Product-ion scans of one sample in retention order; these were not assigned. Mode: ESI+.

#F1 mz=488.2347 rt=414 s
109.0295 100
158.9975 87
239.0493 66
243.0190 56
127.0395 43
169.0513 40
230.0450 40
328.0403 40
458.2281 36
327.0347 35
98.9719 34
107.0866 34

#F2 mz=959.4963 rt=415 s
959.5006 100
109.0285 3

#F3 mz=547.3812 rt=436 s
547.3840 100
547.3221 5

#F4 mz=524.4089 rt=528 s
522.5952 100
123.0416 12
209.0791 10
209.1097 5
235.1365 5
165.0541 5

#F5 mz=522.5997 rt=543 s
522.6008 100
190.9003 7

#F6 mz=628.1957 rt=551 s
355.0689 100
299.0633 59
223.0639 57
356.0722 46
285.0082 44
281.0524 25
357.0720 24
266.9998 22
359.0307 20
371.0991 18
225.0426 15
224.0654 13
360.0337 12
73.0463 11
300.0615 11
373.0786 11
147.0673 10
361.0281 10

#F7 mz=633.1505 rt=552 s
633.1491 100
357.0567 7
356.0711 7
355.0733 7
225.0447 5
226.0469 5
285.0103 4
300.0637 4
299.0579 4
301.0603 3
193.0854 3
223.0619 3
373.0995 3
360.0252 3
361.0254 3
268.0005 2
358.0657 2
631.3922 2

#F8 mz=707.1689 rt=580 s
707.1682 100
357.0663 8
355.0693 6
301.0600 4
223.0626 4
356.0736 4
431.0833 4
299.0624 2
225.0459 2
224.0640 2
361.0237 2
283.0512 2
430.0854 2
167.0561 1
373.0917 1
285.0093 1
287.0061 1
137.0553 1

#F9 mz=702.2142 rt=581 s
355.0688 100
223.0633 52
359.0303 45
356.0727 37
299.0610 32
285.0088 23
429.0876 23
371.0983 22
357.0667 19
281.0518 18
225.0450 18
341.0164 15
297.0792 14
372.1021 13
342.0152 12
301.0600 12
300.0638 11
361.0299 11

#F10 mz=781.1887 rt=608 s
781.1874 100
355.0694 15
356.0717 12
359.0279 7
357.0668 7
299.0612 6
223.0632 6
281.0553 5
225.0583 5
301.0606 5
358.0664 5
372.1041 4
286.0099 4
360.0290 4
285.0086 4
300.0616 3
167.0546 3
373.0998 3

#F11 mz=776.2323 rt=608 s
355.0704 100
299.0627 35
356.0705 35
223.0639 31
281.0512 28
371.1019 28
357.0666 25
359.0311 25
429.0909 18
267.0009 17
341.0189 15
285.0113 14
372.1005 13
430.0906 11
300.0625 11
149.0439 11
225.0455 10
297.0829 10

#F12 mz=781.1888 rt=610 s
781.1884 100
356.0714 21
357.0670 19
355.0710 15
361.0359 11
299.0629 11
223.0666 9
358.0706 8
359.0248 7
279.1219 7
281.0544 6
431.0972 6
300.0609 6
432.0831 5
641.3565 5

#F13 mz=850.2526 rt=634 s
355.0703 100
371.1020 36
356.0708 36
359.0277 28
299.0626 27
223.0636 25
429.0872 22
357.0691 19
285.0090 16
281.0515 14
341.0187 13
360.0291 11
445.1199 11
372.1037 10
430.0904 10
373.1005 10
73.0472 9
267.0012 8

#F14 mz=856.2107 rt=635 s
856.2058 100
355.0689 71
357.0674 47
356.0759 42
285.0049 20
281.0511 18
361.0266 17
358.0645 15
287.0060 14
297.0824 14
373.0977 13
342.0166 12
282.0556 12
371.0972 12
374.0980 12
362.0305 12
429.0825 12
223.0696 11

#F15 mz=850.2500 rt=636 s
355.0719 100
356.0678 29
299.0630 25
285.0118 24
371.1007 23
429.0876 22
223.0643 21
357.0679 20
359.0305 20
341.0212 19
281.0513 17
266.9999 15
372.1004 10
225.0439 9
430.0890 9
297.0826 8
361.0235 8
149.0431 8

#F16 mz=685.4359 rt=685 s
685.4362 100
209.0765 1

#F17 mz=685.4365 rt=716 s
685.4378 100
158.9657 14
184.8904 9
683.4307 7
267.0819 6
343.2218 6
123.0400 5

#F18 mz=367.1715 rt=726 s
80.9470 100
237.1101 97
235.1281 72
123.0426 60
161.0236 57
104.0109 47

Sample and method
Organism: Acinonyx jubatus
MS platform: maXis
Study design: Fecal metabolomics of captive cheetahs during a diet change between meat diets, studied in relation to liver disease (necrosis). Feed, water and blank samples are included as controls. Samples were collected before, during and after the diet transition.
Run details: treatment: original diet (Special Beef); health: unhealthy; method: C18 positive ESI maXis; material: feces
Dataset: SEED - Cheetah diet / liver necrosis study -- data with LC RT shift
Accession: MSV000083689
